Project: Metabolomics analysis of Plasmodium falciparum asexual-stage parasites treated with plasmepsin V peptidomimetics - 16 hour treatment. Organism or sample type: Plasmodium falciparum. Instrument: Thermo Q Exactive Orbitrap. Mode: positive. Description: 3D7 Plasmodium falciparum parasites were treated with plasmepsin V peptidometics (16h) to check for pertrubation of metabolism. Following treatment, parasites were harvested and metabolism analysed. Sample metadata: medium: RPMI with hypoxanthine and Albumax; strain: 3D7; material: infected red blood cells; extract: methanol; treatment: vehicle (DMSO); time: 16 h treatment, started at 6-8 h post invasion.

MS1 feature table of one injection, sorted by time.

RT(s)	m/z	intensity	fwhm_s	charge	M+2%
921	298.993	1.3e5	12	-	-
921	340.191	6.8e4	7	-	-
921	209.069	5.2e4	29	-	-
921	216.063	5.0e4	10	-	-
921	645.654	4.0e4	12	1	-
921	261.037	3.8e4	9	-	-
922	251.054	2.5e5	103	-	-
922	250.118	1.0e5	153	-	-
922	300.204	7.1e4	7	-	-
922	227.199	5.3e4	19	-	-
922	212.116	5.3e4	12	-	-
922	230.247	3.3e4	9	-	-
923	349.054	2.6e5	13	1	-
923	151.032	3.5e4	12	-	-
924	387.010	1.7e5	13	1	-
924	193.143	3.4e4	12	-	-
925	264.927	9.5e4	12	-	-
925	424.966	5.9e4	12	-	-
925	137.046	4.2e4	11	-	-
926	684.696	7.5e4	15	-	-
926	286.871	6.1e4	13	-	-
926	730.649	4.4e4	8	-	-
926	486.783	4.0e4	10	-	-
926	191.066	3.8e4	5	-	-
926	213.178	3.8e4	5	-	-
926	622.696	3.5e4	9	-	-
927	212.851	1.1e5	14	-	-
927	484.785	8.7e4	14	-	-
927	884.608	6.8e4	11	-	-
927	786.651	6.6e4	10	-	-
927	581.719	3.6e4	7	-	-
927	252.047	3.1e5	107	1	-
927	384.828	1.0e5	15	-	-
927	347.085	8.0e4	12	-	-
927	584.741	7.4e4	11	-	-
927	340.327	6.3e4	11	-	-
927	886.607	6.0e4	15	-	-
927	492.827	4.2e4	8	-	-
927	522.740	3.6e4	10	-	-
927	277.730	3.5e4	18	-	-
928	284.873	3.1e5	14	-	-
928	98.984	2.7e5	14	-	-
928	188.032	2.5e5	14	-	-
928	231.097	1.1e5	13	-	-
928	784.651	8.6e4	15	-	-
928	226.972	8.6e4	15	-	-
928	309.129	5.1e4	12	-	-
928	422.785	4.4e4	15	-	-
928	453.448	3.9e4	12	-	-
929	322.828	1.1e5	16	-	-
929	454.871	4.3e4	9	-	-
929	686.693	3.7e4	12	-	-
930	238.875	8.0e4	51	-	-
930	250.807	4.2e4	16	-	-
931	340.828	1.2e5	57	-	-
931	982.540	4.8e4	9	-	-
931	831.610	4.4e4	5	-	-
932	980.527	4.1e4	8	-	-
933	340.179	6.7e4	9	-	-
933	808.611	6.5e4	6	-	-
933	178.107	4.2e4	13	-	-
933	212.055	4.1e4	14	-	-
933	453.222	3.8e4	7	-	-
933	227.130	3.6e4	15	-	-
933	732.650	3.6e4	14	-	-
934	187.000	1.6e5	15	-	-
934	216.057	6.9e4	13	-	-
934	252.014	3.9e4	12	-	-
935	194.877	6.5e4	28	-	-
935	227.213	4.0e4	15	-	-
936	370.753	1.5e5	50	-	-
936	278.829	1.5e5	56	-	-
936	234.840	1.3e5	56	-	-
936	628.675	5.0e4	9	-	-
936	175.119	4.9e4	13	-	-
936	842.604	4.1e4	12	-	-
936	462.850	4.0e4	9	-	-
936	336.140	3.8e4	7	-	-
937	265.131	2.2e5	94	-	-
937	96.928	1.9e5	27	-	-
937	378.214	1.1e5	48	-	-
937	478.741	1.0e5	57	-	-
937	727.632	5.2e4	9	-	-
937	472.322	4.4e4	28	-	-
938	278.080	2.8e5	13	-	-
938	347.166	2.7e5	13	-	-
938	538.744	1.6e5	54	-	-
938	378.785	1.6e5	59	-	-
938	440.787	1.0e5	47	-	-
938	219.917	9.3e4	14	-	-
938	113.071	6.6e4	5	-	-
938	177.100	4.1e4	12	-	-
938	709.653	4.1e4	15	-	-
939	438.788	2.6e5	57	-	-
939	738.656	1.7e5	25	1	-
939	381.078	5.2e4	14	-	-
939	726.634	4.8e4	16	-	-
939	365.084	4.8e4	14	-	-
939	577.699	4.7e4	15	-	-
939	212.079	3.9e4	6	-	-
